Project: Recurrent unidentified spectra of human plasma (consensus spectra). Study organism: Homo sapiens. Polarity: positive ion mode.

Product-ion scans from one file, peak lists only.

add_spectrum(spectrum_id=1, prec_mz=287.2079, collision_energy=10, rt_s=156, mz=[172.0969, 213.1595, 241.0021, 245.0344, 246.0423, 247.0127, 265.0231, 269.2264, 278.1783, 287.2078], relInt=[0.01, 0.01, 0.01, 0.01, 0.04, 0.01, 0.01, 0.01, 0.01, 1.00])

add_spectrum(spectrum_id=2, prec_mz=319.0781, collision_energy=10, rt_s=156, mz=[188.0742, 196.0945, 198.0583, 198.0990, 199.0617, 319.0780], relInt=[0.02, 0.03, 1.00, 0.02, 0.05, 0.31])

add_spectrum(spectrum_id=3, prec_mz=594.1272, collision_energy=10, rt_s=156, mz=[188.0677, 210.0497, 211.0530, 430.0565, 431.0589, 594.1272], relInt=[0.02, 0.24, 0.02, 0.04, 0.02, 1.00])

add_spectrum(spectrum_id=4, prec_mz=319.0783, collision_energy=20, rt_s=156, mz=[143.0316, 188.0740, 196.0945, 197.0980, 198.0584, 198.0991, 199.0613, 319.0782], relInt=[0.02, 0.10, 0.05, 0.02, 1.00, 0.04, 0.05, 0.04])

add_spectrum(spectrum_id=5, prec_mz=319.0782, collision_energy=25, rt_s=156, mz=[84.0810, 86.0967, 152.0529, 188.0741, 196.0945, 198.0584, 198.0987, 199.0618], relInt=[0.04, 0.03, 0.05, 0.12, 0.03, 1.00, 0.02, 0.04])

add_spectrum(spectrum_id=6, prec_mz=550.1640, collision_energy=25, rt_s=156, mz=[120.0807, 175.0078, 176.0103, 193.0183, 210.0501, 221.0131, 222.0211, 238.0160, 264.0542, 294.0811, 295.0842, 339.0789, 340.0851, 341.0915, 367.0737, 385.0843, 386.0873], relInt=[0.02, 0.42, 0.05, 0.06, 0.06, 0.05, 0.12, 0.09, 0.08, 0.10, 0.04, 0.15, 0.04, 0.02, 0.18, 1.00, 0.14])

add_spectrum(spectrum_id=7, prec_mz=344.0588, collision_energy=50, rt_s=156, mz=[56.0495, 56.9648, 62.9818, 70.0652, 72.0808, 74.0600, 84.0444, 84.0807, 84.9596, 85.0283, 96.9572, 110.0712, 116.9857, 119.0490, 120.0807, 121.0647, 123.0440, 134.9962, 136.0756, 146.9964, 194.0110, 215.0158], relInt=[0.15, 1.00, 0.30, 0.28, 0.15, 0.19, 0.40, 0.21, 0.14, 0.16, 0.13, 0.67, 0.12, 0.20, 0.26, 0.12, 0.38, 0.16, 0.24, 0.18, 0.13, 0.13])

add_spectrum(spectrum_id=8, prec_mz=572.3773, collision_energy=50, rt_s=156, mz=[110.0964, 126.0913, 136.0757, 153.1022, 154.0862, 155.0895, 171.1128, 172.0968, 195.1606, 196.1445, 197.1285, 197.1477, 214.1551, 324.1918, 333.0071, 335.0224, 342.2021, 351.0177], relInt=[0.06, 0.03, 0.03, 0.17, 1.00, 0.04, 0.12, 0.11, 0.02, 0.41, 0.14, 0.02, 0.04, 0.03, 0.02, 0.02, 0.02, 0.02])

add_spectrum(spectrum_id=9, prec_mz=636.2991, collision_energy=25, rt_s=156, mz=[72.0805, 110.0711, 133.0604, 138.0659, 186.1234, 214.1184, 225.0979, 237.1346, 333.1668, 334.1504, 334.1701, 351.1774, 352.1603, 352.1817, 420.1998, 438.2093, 491.2358, 509.2465, 529.7437, 530.2446, 564.2553, 636.2982], relInt=[0.07, 0.93, 0.05, 0.11, 0.64, 0.22, 0.31, 0.06, 0.46, 0.07, 0.05, 1.00, 0.06, 0.12, 0.08, 0.33, 0.16, 0.10, 0.24, 0.10, 0.07, 0.19])

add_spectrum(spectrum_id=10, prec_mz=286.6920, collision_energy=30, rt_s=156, mz=[101.0598, 110.0965, 111.0441, 153.1024, 154.0863, 155.0896, 171.1129, 172.0969, 184.1207, 189.1235, 196.1446, 197.1286, 205.1500, 206.1434, 213.1712, 214.1551, 239.1868, 240.1709, 256.2134, 257.1974, 258.2012], relInt=[0.04, 0.02, 0.04, 0.10, 1.00, 0.07, 0.27, 0.13, 0.17, 0.03, 0.22, 0.22, 0.14, 0.47, 0.02, 0.16, 0.20, 0.03, 0.04, 0.26, 0.02])

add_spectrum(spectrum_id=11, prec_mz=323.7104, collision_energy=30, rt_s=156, mz=[102.0913, 110.0964, 118.0862, 153.1022, 154.0862, 155.0895, 171.1128, 172.0968, 173.1003, 184.1206, 196.1444, 197.1285, 214.1550, 221.1392, 232.1657, 245.1497, 262.1761, 270.1813, 287.2078, 288.1918, 305.2183], relInt=[0.02, 0.02, 0.10, 0.09, 1.00, 0.07, 0.54, 0.40, 0.03, 0.03, 0.14, 0.19, 0.09, 0.03, 0.03, 0.03, 0.07, 0.07, 0.02, 0.09, 0.06])

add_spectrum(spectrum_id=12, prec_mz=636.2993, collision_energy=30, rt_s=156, mz=[72.0805, 110.0710, 111.0743, 138.0659, 141.1019, 169.0970, 186.1235, 207.0875, 214.1184, 219.1239, 225.0980, 237.1345, 296.1348, 316.1402, 333.1668, 334.1508, 351.1773, 352.1601, 352.1807, 420.1987, 438.2097, 491.2361], relInt=[0.08, 1.00, 0.04, 0.06, 0.03, 0.04, 0.34, 0.03, 0.06, 0.03, 0.25, 0.05, 0.03, 0.05, 0.27, 0.05, 0.33, 0.03, 0.03, 0.03, 0.09, 0.04])

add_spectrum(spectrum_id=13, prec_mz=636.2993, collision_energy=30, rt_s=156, mz=[110.0692, 186.1219, 214.1169, 225.0966, 237.1331, 316.1391, 333.1658, 334.1495, 351.1763, 438.2087, 491.2356, 512.2246, 520.7376, 521.2345, 521.7330, 529.7428, 530.2442, 564.2555, 584.2692, 627.2934, 627.7877, 636.2983], relInt=[1.00, 0.45, 0.07, 0.34, 0.08, 0.08, 0.41, 0.08, 0.51, 0.16, 0.09, 0.09, 0.36, 0.28, 0.09, 0.85, 0.34, 0.08, 0.09, 0.08, 0.15, 0.36])

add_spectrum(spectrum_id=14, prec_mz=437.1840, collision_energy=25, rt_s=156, mz=[186.1225, 225.0971, 389.1661, 393.1653, 399.1695, 399.8372, 407.8481, 421.5048, 421.8392, 422.1720, 425.5051, 425.8375, 426.1704, 427.1804, 427.5146, 427.8482, 431.1801, 431.5085, 431.8427, 432.1765, 432.5095, 437.1839], relInt=[0.04, 0.02, 0.06, 0.03, 0.26, 0.06, 0.04, 0.18, 0.11, 0.04, 0.07, 0.07, 0.03, 0.19, 0.13, 0.06, 0.08, 0.81, 0.49, 0.20, 0.06, 1.00])

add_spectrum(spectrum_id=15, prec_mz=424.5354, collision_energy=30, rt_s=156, mz=[72.0794, 87.0540, 88.0380, 101.0697, 104.0516, 110.0700, 115.0854, 129.0647, 133.0596, 145.0596, 186.1228, 225.0975, 227.1131, 264.1005, 284.1350, 301.1613, 305.1582, 333.1667, 351.1772, 353.1565, 403.1750, 420.2014], relInt=[0.15, 0.34, 0.33, 0.30, 0.15, 1.00, 0.27, 0.41, 0.57, 0.13, 0.27, 0.32, 0.17, 0.16, 0.32, 0.41, 0.26, 0.37, 0.53, 0.29, 0.17, 0.26])

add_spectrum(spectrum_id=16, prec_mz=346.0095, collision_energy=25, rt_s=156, mz=[70.0643, 112.0987, 113.1064, 158.0130, 172.0287, 186.0081, 186.0445, 187.0525, 212.0238, 214.0395, 215.0475, 217.0266, 229.9982, 230.0345, 233.0578, 243.0059, 258.0295, 259.0362, 261.0165, 276.0400, 302.0194, 303.0270], relInt=[0.06, 0.68, 0.07, 0.05, 0.06, 0.10, 0.20, 0.10, 0.09, 0.15, 0.05, 0.17, 0.08, 0.14, 0.07, 0.14, 1.00, 0.08, 0.09, 0.07, 0.44, 0.18])

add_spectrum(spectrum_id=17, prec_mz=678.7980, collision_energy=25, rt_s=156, mz=[200.0793, 217.0819, 245.0772, 618.0309, 618.2833, 662.3834, 663.2924, 663.5413, 663.7927, 664.0421, 667.7951, 668.0468, 668.2983, 670.0437, 670.2924, 670.7929, 674.2952, 674.5457, 674.7971, 675.0467, 675.2986, 678.7982], relInt=[0.27, 0.23, 0.39, 0.25, 0.23, 0.38, 0.39, 0.22, 0.25, 0.25, 0.59, 0.45, 0.46, 0.29, 0.40, 0.23, 0.47, 1.00, 0.92, 0.57, 0.31, 0.73])

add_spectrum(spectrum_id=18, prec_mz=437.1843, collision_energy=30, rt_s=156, mz=[88.0380, 104.0515, 110.0701, 186.1227, 355.8230, 389.1666, 393.1664, 397.8444, 399.1700, 399.8378, 407.8482, 421.5050, 421.8395, 422.1731, 425.5050, 425.8377, 427.1806, 427.5151, 431.5087, 431.8429, 432.1762, 437.1841], relInt=[0.10, 0.13, 0.11, 0.16, 0.10, 0.34, 0.12, 0.18, 0.55, 0.11, 0.19, 0.67, 0.40, 0.16, 0.20, 0.14, 0.25, 0.18, 1.00, 0.57, 0.27, 0.43])

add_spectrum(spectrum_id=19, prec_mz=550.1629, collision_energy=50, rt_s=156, mz=[120.0810, 121.0842, 149.0050, 164.9207, 164.9999, 166.0076, 175.0081, 176.0163, 177.0192, 178.0541, 192.0108, 193.0186, 194.0216, 206.9977, 210.0511, 220.0055, 221.0138, 222.0215, 222.0439, 238.0161, 321.0686, 339.0799], relInt=[0.37, 0.03, 0.17, 0.03, 0.10, 0.08, 0.97, 1.00, 0.06, 0.03, 0.18, 0.29, 0.03, 0.03, 0.03, 0.11, 0.03, 0.10, 0.04, 0.25, 0.06, 0.02])

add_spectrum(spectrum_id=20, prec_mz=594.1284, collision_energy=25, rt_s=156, mz=[210.0503, 211.0538, 407.0665, 594.1277], relInt=[1.00, 0.05, 0.05, 0.05])

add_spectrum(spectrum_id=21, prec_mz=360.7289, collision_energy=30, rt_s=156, mz=[71.0857, 95.0858, 118.0864, 135.1127, 153.1023, 154.0863, 155.0896, 171.1128, 172.0969, 173.1005, 175.1191, 197.1286, 239.0478, 262.1762, 263.1603, 270.1812, 288.1918, 289.1954, 301.0481, 319.0593, 319.1942, 337.2046], relInt=[0.05, 0.04, 0.10, 0.05, 0.07, 1.00, 0.08, 0.70, 0.85, 0.07, 0.08, 0.27, 0.05, 0.15, 0.16, 0.15, 0.36, 0.05, 0.10, 0.06, 0.06, 0.07])

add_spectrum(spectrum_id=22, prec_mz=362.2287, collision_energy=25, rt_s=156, mz=[100.0757, 118.0864, 154.0861, 171.1125, 172.0967, 173.0999, 191.1390, 197.1284, 214.8685, 215.1388, 245.1491, 270.1810, 288.1921, 289.1759, 321.2089, 339.2210, 344.2173, 362.2285], relInt=[0.56, 0.07, 0.12, 0.02, 0.35, 0.02, 0.21, 0.07, 0.03, 0.03, 0.03, 0.02, 0.02, 0.12, 0.02, 0.01, 0.02, 1.00])

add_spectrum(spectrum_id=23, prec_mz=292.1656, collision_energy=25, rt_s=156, mz=[81.0699, 95.0854, 101.9763, 102.0914, 109.1012, 121.0760, 135.0915, 145.9660, 154.0862, 155.0894, 172.0967, 173.1003, 189.0434, 196.1444, 197.1288, 201.9562, 214.9178, 219.9669, 232.9286, 238.8887, 255.1418, 292.1655], relInt=[0.02, 0.03, 0.02, 0.05, 0.02, 0.82, 0.02, 0.02, 0.52, 0.04, 1.00, 0.06, 0.06, 0.03, 0.04, 0.03, 0.03, 0.03, 0.02, 0.04, 0.07, 0.60])

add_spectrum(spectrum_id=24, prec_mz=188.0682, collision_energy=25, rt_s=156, mz=[56.9648, 84.9597, 100.1120, 106.0650, 107.0683, 113.9637, 118.0651, 119.9751, 131.0854, 142.0862, 144.0806, 145.1010, 146.0600, 154.0863, 160.0757, 162.0706, 166.0075, 170.0602, 170.0812, 171.1129, 172.0970, 188.0696], relInt=[0.47, 0.23, 0.21, 0.25, 0.16, 0.29, 0.33, 0.17, 0.19, 0.18, 0.29, 0.18, 1.00, 0.79, 0.16, 0.22, 0.24, 0.17, 0.24, 0.54, 0.15, 0.81])

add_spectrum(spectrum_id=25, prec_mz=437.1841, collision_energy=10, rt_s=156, mz=[431.5074, 432.1794, 437.1839], relInt=[0.01, 0.01, 1.00])

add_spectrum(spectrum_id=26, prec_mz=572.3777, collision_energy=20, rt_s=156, mz=[188.0682, 196.1440, 210.0500, 214.1551, 231.1813, 242.9950, 274.2233, 342.2022, 359.2289, 363.0713, 384.2604, 401.0453, 402.2721, 407.0660, 408.0695, 554.3668, 555.3519, 572.3767], relInt=[0.02, 0.01, 0.02, 0.04, 0.01, 0.01, 0.01, 0.08, 0.04, 0.02, 0.01, 0.01, 0.01, 0.13, 0.03, 0.06, 0.02, 1.00])

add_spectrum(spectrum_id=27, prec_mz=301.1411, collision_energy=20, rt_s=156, mz=[72.0809, 85.0285, 89.0598, 116.0707, 117.1024, 133.0860, 151.0865, 155.0428, 157.1334, 171.0052, 185.1282, 189.0156, 221.0025, 239.0476, 243.0863, 248.0427, 255.0422, 257.0583, 273.0529, 283.1282, 283.1753, 301.1407], relInt=[0.08, 0.04, 0.08, 0.05, 0.04, 0.06, 0.19, 0.04, 0.05, 0.14, 0.07, 0.22, 0.03, 0.12, 0.05, 0.03, 0.03, 0.03, 0.03, 0.07, 0.04, 1.00])

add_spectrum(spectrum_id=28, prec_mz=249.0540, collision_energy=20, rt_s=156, mz=[72.0810, 73.0843, 84.0446, 85.0479, 86.0966, 88.0395, 118.0863, 119.0897, 120.0901, 130.0500, 131.0533, 132.1021, 133.1054, 184.0969, 185.1004, 202.1272, 203.0485, 222.0439, 230.1390, 231.1059, 232.1075, 240.0543], relInt=[0.90, 0.49, 0.18, 0.10, 0.10, 0.03, 1.00, 0.81, 0.06, 0.17, 0.15, 0.04, 0.05, 0.07, 0.33, 0.06, 0.05, 0.05, 0.16, 0.32, 0.05, 0.03])

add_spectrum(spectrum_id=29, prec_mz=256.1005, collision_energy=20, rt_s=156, mz=[84.0444, 102.0550, 110.0713, 122.0713, 130.0499, 144.0808, 148.0605, 150.0661, 167.0928, 169.0782, 170.0600, 171.0634, 178.0611, 193.0720, 195.0877, 213.0985, 221.0671, 222.1027, 227.0815], relInt=[0.15, 0.17, 0.22, 0.03, 0.11, 0.08, 0.10, 0.02, 0.12, 0.08, 1.00, 0.10, 0.11, 0.04, 0.32, 0.02, 0.03, 0.04, 0.04])

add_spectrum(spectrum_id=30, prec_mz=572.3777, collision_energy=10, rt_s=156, mz=[166.0861, 188.0680, 210.0501, 407.0662, 408.0685, 572.3766], relInt=[0.01, 0.03, 0.01, 0.17, 0.03, 1.00])

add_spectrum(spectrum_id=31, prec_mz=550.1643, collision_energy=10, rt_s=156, mz=[166.0863, 175.0079, 210.0506, 294.0814, 340.0867, 341.0897, 385.0843, 386.0876, 550.1603], relInt=[0.02, 0.03, 0.03, 0.03, 0.20, 0.08, 1.00, 0.14, 0.03])

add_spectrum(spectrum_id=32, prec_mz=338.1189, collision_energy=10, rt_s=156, mz=[166.0861, 174.1126, 176.0657, 210.0498, 217.1183, 218.0763, 219.0175, 219.0797, 235.0489, 236.0875, 258.0914, 277.0591, 300.1019, 318.1131, 319.1943, 338.1181], relInt=[0.01, 0.01, 0.02, 0.02, 0.02, 0.59, 0.04, 0.03, 0.02, 0.02, 0.02, 0.04, 0.02, 0.02, 0.02, 1.00])

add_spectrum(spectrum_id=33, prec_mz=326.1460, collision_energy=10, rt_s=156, mz=[194.1034, 195.1074, 303.0862, 326.1457], relInt=[1.00, 0.04, 0.04, 0.60])

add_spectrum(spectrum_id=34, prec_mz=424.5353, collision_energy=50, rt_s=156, mz=[56.0490, 60.0439, 70.0647, 72.0803, 87.0549, 88.0388, 101.0704, 104.0524, 110.0708, 112.0865, 115.0862, 127.0497, 133.0603, 145.0603, 186.1234, 219.1238, 225.0979, 227.1136, 243.1269, 284.1350, 301.1616, 333.1669], relInt=[0.06, 0.10, 0.28, 0.12, 0.08, 0.07, 0.06, 0.08, 1.00, 0.15, 0.17, 0.06, 0.10, 0.09, 0.08, 0.12, 0.11, 0.16, 0.06, 0.09, 0.09, 0.08])

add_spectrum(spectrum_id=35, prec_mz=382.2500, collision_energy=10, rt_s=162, mz=[381.3189, 382.2500], relInt=[0.01, 1.00])

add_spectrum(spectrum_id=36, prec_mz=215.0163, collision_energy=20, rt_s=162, mz=[56.9649, 70.0652, 72.0809, 81.0336, 84.0809, 84.9598, 126.0914, 128.0706, 149.9404, 154.0863, 165.0071, 168.0655, 172.0055, 175.0079, 183.0175, 191.0226, 191.9716, 193.0023, 193.0182, 196.0968, 198.1124, 215.0162], relInt=[0.03, 0.03, 0.05, 0.04, 0.03, 0.07, 0.03, 0.03, 0.02, 0.03, 0.03, 0.05, 0.02, 0.07, 0.03, 0.03, 0.02, 0.04, 0.05, 0.04, 0.07, 1.00])

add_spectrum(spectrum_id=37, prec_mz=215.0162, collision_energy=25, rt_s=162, mz=[56.9649, 70.0652, 71.0492, 72.0809, 81.0335, 84.0808, 84.9597, 91.0542, 102.9702, 126.0914, 128.0706, 146.9964, 149.9403, 154.0862, 165.0070, 170.1175, 172.9521, 183.0176, 191.0223, 196.0967, 198.1124, 215.0161], relInt=[0.23, 0.15, 0.09, 0.18, 0.09, 0.13, 0.32, 0.09, 0.08, 0.15, 0.09, 0.07, 0.08, 0.08, 0.11, 0.07, 0.08, 0.09, 0.10, 0.09, 0.25, 1.00])

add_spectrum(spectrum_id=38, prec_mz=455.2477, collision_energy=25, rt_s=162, mz=[327.2003, 397.1755, 455.2474], relInt=[0.02, 0.01, 1.00])

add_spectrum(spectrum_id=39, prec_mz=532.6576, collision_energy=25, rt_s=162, mz=[84.0431, 88.0381, 102.0538, 129.0647, 181.0598, 185.0548, 199.0703, 217.0810, 218.0849, 245.0760, 246.0798, 316.1132, 513.8466, 518.5179, 518.7693, 519.0206, 525.6512, 525.8503, 526.0517, 529.0552, 529.2555, 529.4546], relInt=[0.04, 0.12, 0.07, 0.05, 0.20, 0.03, 0.16, 1.00, 0.08, 0.86, 0.08, 0.08, 0.04, 0.05, 0.05, 0.04, 0.06, 0.07, 0.06, 0.03, 0.06, 0.05])

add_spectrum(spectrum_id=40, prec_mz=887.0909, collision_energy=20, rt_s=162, mz=[80.9445, 82.9413, 132.9838, 210.0472, 849.0819, 881.0854, 881.4192, 881.7518, 882.0871, 887.0896], relInt=[0.03, 0.01, 0.02, 0.10, 0.01, 0.01, 0.02, 0.01, 0.01, 1.00])

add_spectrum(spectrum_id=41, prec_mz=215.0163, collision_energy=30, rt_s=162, mz=[56.9649, 70.0652, 71.0492, 72.0809, 81.0336, 84.0808, 84.9598, 91.0543, 102.9703, 112.0757, 126.0914, 128.0706, 149.9403, 149.9610, 165.0069, 172.9522, 176.9383, 183.0175, 190.9628, 196.0968, 198.1125, 215.0159], relInt=[0.93, 0.63, 0.33, 0.46, 0.24, 0.45, 1.00, 0.33, 0.26, 0.21, 0.49, 0.22, 0.21, 0.19, 0.20, 0.22, 0.22, 0.19, 0.21, 0.20, 0.62, 0.38])

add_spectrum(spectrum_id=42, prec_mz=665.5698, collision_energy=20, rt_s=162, mz=[217.0802, 245.0751, 316.1124, 587.0438, 604.5519, 604.8020, 605.0526, 605.3039, 636.8114, 661.0676, 661.3167, 661.5671, 661.8168, 662.0674, 665.5693], relInt=[0.02, 0.05, 0.02, 0.01, 0.03, 0.03, 0.03, 0.01, 0.01, 0.02, 0.04, 0.03, 0.02, 0.01, 1.00])

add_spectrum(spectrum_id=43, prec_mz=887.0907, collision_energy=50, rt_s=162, mz=[70.0624, 83.0576, 84.0417, 84.0781, 88.0366, 102.0523, 110.0686, 111.0719, 112.0842, 129.0996, 181.0583, 183.0740, 195.0851, 199.0690, 215.1367, 217.0796, 225.0959, 239.1116, 245.0746, 253.0911, 267.1067, 306.1177], relInt=[0.37, 0.05, 0.15, 0.10, 0.09, 0.19, 1.00, 0.04, 0.08, 0.12, 0.16, 0.06, 0.07, 0.11, 0.10, 0.41, 0.08, 0.06, 0.26, 0.09, 0.05, 0.05])

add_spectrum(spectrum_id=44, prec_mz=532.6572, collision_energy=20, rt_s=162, mz=[88.0375, 181.0592, 199.0700, 217.0806, 218.0843, 245.0756, 246.0793, 316.1129, 506.0490, 506.2498, 506.4504, 513.8469, 517.4480, 525.6510, 525.8516, 526.0515, 529.0548, 529.2555, 529.4554, 529.6562, 529.8571, 532.6567], relInt=[0.06, 0.08, 0.08, 0.77, 0.06, 1.00, 0.10, 0.14, 0.06, 0.06, 0.04, 0.05, 0.05, 0.11, 0.11, 0.07, 0.24, 0.31, 0.22, 0.10, 0.04, 0.54])

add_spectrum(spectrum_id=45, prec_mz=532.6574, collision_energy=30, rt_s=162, mz=[84.0426, 88.0376, 101.0691, 102.0532, 110.0696, 117.0641, 129.0642, 145.0591, 172.0588, 181.0593, 185.0542, 189.0856, 199.0700, 216.0966, 217.0806, 218.0840, 245.0756, 246.0790, 256.0917, 472.0027, 518.5186, 518.7695], relInt=[0.09, 0.17, 0.06, 0.18, 0.12, 0.06, 0.11, 0.06, 0.04, 0.30, 0.04, 0.05, 0.20, 0.05, 1.00, 0.07, 0.62, 0.06, 0.06, 0.05, 0.09, 0.10])

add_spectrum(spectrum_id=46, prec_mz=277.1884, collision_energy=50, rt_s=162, mz=[55.0543, 62.0602, 82.0652, 83.0492, 99.0679, 110.0601, 110.0965, 111.0441, 126.0914, 136.0757, 144.1019, 153.1024, 154.0863, 155.0896, 171.1128, 172.0969, 184.1207, 196.1445, 197.1286, 198.1321, 214.1552, 239.1868], relInt=[0.04, 0.03, 0.11, 0.03, 0.16, 0.09, 0.10, 0.02, 0.09, 0.03, 0.02, 0.18, 1.00, 0.08, 0.09, 0.09, 0.03, 0.21, 0.26, 0.03, 0.03, 0.06])

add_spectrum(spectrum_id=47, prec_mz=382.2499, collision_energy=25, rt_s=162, mz=[118.0862, 135.1127, 154.0862, 166.1073, 171.1127, 172.0968, 197.1284, 215.1390, 270.1812, 288.1917, 288.6934, 299.6993, 306.1916, 309.7124, 327.7127, 331.2337, 342.2023, 351.7233, 373.2446, 373.7373, 379.2551, 382.2498], relInt=[0.17, 0.19, 0.77, 0.09, 0.23, 0.53, 0.26, 0.11, 0.12, 0.94, 0.14, 0.09, 0.11, 0.13, 0.10, 0.13, 0.45, 0.20, 0.27, 0.10, 0.33, 1.00])

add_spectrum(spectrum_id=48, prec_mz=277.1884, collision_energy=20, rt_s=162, mz=[154.0863, 155.0896, 166.1251, 172.0969, 173.1003, 182.1198, 184.1207, 193.1260, 196.1445, 197.1286, 208.8156, 214.1552, 214.8174, 215.1392, 222.8270, 228.8304, 229.1648, 256.8376, 257.1972, 269.1734, 271.1849, 277.1893], relInt=[0.95, 0.08, 0.16, 1.00, 0.09, 0.08, 0.67, 0.16, 0.15, 0.18, 0.08, 0.20, 0.21, 0.23, 0.07, 0.22, 0.08, 0.13, 0.19, 0.27, 0.10, 0.12])

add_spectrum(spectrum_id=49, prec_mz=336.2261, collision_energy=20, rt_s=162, mz=[62.0601, 154.0862, 171.1127, 172.0968, 197.1284, 215.1390, 216.1427, 232.1655, 233.1627, 238.0159, 242.1681, 264.1806, 273.1962, 299.6995, 305.6997, 306.2027, 318.2154, 318.7068, 327.2208, 327.7131, 328.2133, 336.2261], relInt=[0.02, 0.15, 0.02, 0.13, 0.05, 0.26, 0.02, 0.01, 0.02, 0.02, 0.40, 0.01, 0.03, 0.04, 0.09, 0.02, 0.02, 0.02, 0.33, 0.13, 0.04, 1.00])

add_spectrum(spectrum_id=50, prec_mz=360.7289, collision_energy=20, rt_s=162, mz=[154.0864, 166.0863, 171.1129, 172.0969, 173.1004, 175.0080, 175.1190, 195.1225, 197.1284, 244.0929, 262.1762, 263.1603, 288.1917, 289.0974, 301.0478, 319.0586, 319.1944, 337.1073, 337.2052, 342.3083, 343.1977, 360.7286], relInt=[0.30, 0.06, 1.00, 0.98, 0.07, 0.07, 0.14, 0.05, 0.05, 0.05, 0.22, 0.28, 0.18, 0.06, 0.12, 0.16, 0.11, 0.05, 0.13, 0.12, 0.11, 0.55])

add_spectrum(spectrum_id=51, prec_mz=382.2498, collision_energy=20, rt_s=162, mz=[118.0863, 135.1128, 154.0863, 171.1128, 172.0968, 288.1918, 288.6935, 299.6997, 309.7125, 315.1972, 331.2338, 336.7182, 342.2023, 343.2057, 351.7234, 352.2247, 360.7287, 373.2446, 373.7379, 374.2381, 379.2552, 382.2498], relInt=[0.02, 0.03, 0.05, 0.02, 0.06, 0.10, 0.01, 0.02, 0.02, 0.01, 0.03, 0.02, 0.10, 0.02, 0.05, 0.02, 0.01, 0.09, 0.06, 0.02, 0.05, 1.00])

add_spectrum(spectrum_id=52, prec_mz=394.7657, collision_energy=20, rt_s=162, mz=[104.1070, 154.0861, 171.1126, 172.0969, 197.1285, 215.1390, 216.1426, 300.7073, 301.2092, 313.2233, 331.2340, 335.0499, 336.2259, 364.2389, 364.7405, 385.2448, 385.7604, 386.2617, 394.7655], relInt=[0.12, 0.04, 0.01, 0.04, 0.02, 0.13, 0.01, 0.05, 0.02, 0.01, 0.01, 0.05, 0.01, 0.03, 0.01, 0.02, 0.10, 0.03, 1.00])

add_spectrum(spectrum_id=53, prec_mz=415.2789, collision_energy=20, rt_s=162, mz=[133.0859, 154.0863, 172.0968, 189.1233, 215.1390, 232.1656, 299.6996, 321.2207, 321.7221, 329.7343, 369.1124, 384.7526, 406.2736, 406.7663, 407.2675, 415.2789], relInt=[0.01, 0.01, 0.04, 0.01, 0.05, 0.02, 0.01, 0.06, 0.02, 0.01, 0.01, 0.01, 0.04, 0.05, 0.02, 1.00])

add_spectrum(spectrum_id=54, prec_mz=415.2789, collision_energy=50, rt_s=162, mz=[82.0651, 110.0600, 110.0964, 126.0913, 153.1022, 154.0862, 155.0895, 171.1127, 172.0968, 196.1444, 197.1284, 198.1319, 214.1550, 215.1390, 239.1866, 257.1972], relInt=[0.03, 0.04, 0.07, 0.04, 0.08, 1.00, 0.07, 0.12, 0.18, 0.20, 0.29, 0.02, 0.06, 0.06, 0.04, 0.03])

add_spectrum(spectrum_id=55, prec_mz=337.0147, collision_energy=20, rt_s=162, mz=[80.9466, 154.0851, 172.0960, 197.0756, 215.0862, 249.0344, 266.0487, 267.0450, 268.0477, 285.0555, 286.0626, 293.0245, 295.0212, 308.8999, 311.0350, 312.0384, 313.0318, 313.2047, 313.9869, 319.1940, 331.2155, 337.0165], relInt=[0.05, 0.03, 0.13, 0.17, 0.25, 0.13, 0.04, 1.00, 0.08, 0.16, 0.03, 0.21, 0.09, 0.06, 0.63, 0.06, 0.03, 0.11, 0.04, 0.09, 0.04, 0.05])

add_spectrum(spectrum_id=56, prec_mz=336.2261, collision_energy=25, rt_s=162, mz=[62.0601, 154.0862, 155.0896, 171.1128, 172.0968, 176.0157, 197.1285, 215.1389, 233.1626, 238.0160, 242.1680, 264.1800, 269.1734, 273.1961, 299.6996, 305.6996, 318.2156, 318.7061, 327.2207, 327.7114, 328.2133, 336.2260], relInt=[0.07, 0.68, 0.04, 0.06, 0.31, 0.04, 0.23, 0.51, 0.13, 0.06, 1.00, 0.07, 0.05, 0.06, 0.05, 0.13, 0.07, 0.06, 0.40, 0.31, 0.09, 0.48])

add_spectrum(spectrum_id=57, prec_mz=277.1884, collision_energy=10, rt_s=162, mz=[154.0864, 172.0970, 184.1207, 193.1260, 215.1390, 215.1495, 228.8306, 256.8376, 257.1720, 269.1736, 271.1852, 271.8519, 277.1886], relInt=[0.01, 0.03, 0.01, 0.01, 0.01, 0.01, 0.01, 0.04, 0.02, 0.01, 0.07, 0.01, 1.00])

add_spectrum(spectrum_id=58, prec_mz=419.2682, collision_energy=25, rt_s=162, mz=[149.0232, 154.0862, 166.1073, 171.1127, 172.0968, 197.1284, 232.1655, 240.1574, 288.1918, 306.1916, 325.2099, 325.7114, 327.7126, 336.7180, 362.2284, 385.2445, 386.2478, 388.7417, 389.2430, 410.2627, 410.7642, 419.2682], relInt=[0.06, 0.34, 0.55, 0.13, 0.53, 0.16, 0.09, 0.09, 0.15, 0.08, 0.28, 0.07, 0.13, 0.20, 0.19, 0.41, 0.07, 0.23, 0.07, 0.25, 0.08, 1.00])

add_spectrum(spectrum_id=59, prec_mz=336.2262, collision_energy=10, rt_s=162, mz=[215.1390, 242.1681, 305.7000, 327.2207, 327.7229, 336.2261], relInt=[0.02, 0.01, 0.01, 0.04, 0.01, 1.00])

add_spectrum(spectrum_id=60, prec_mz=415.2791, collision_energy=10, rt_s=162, mz=[414.2692, 414.7848, 415.2791], relInt=[0.01, 0.01, 1.00])
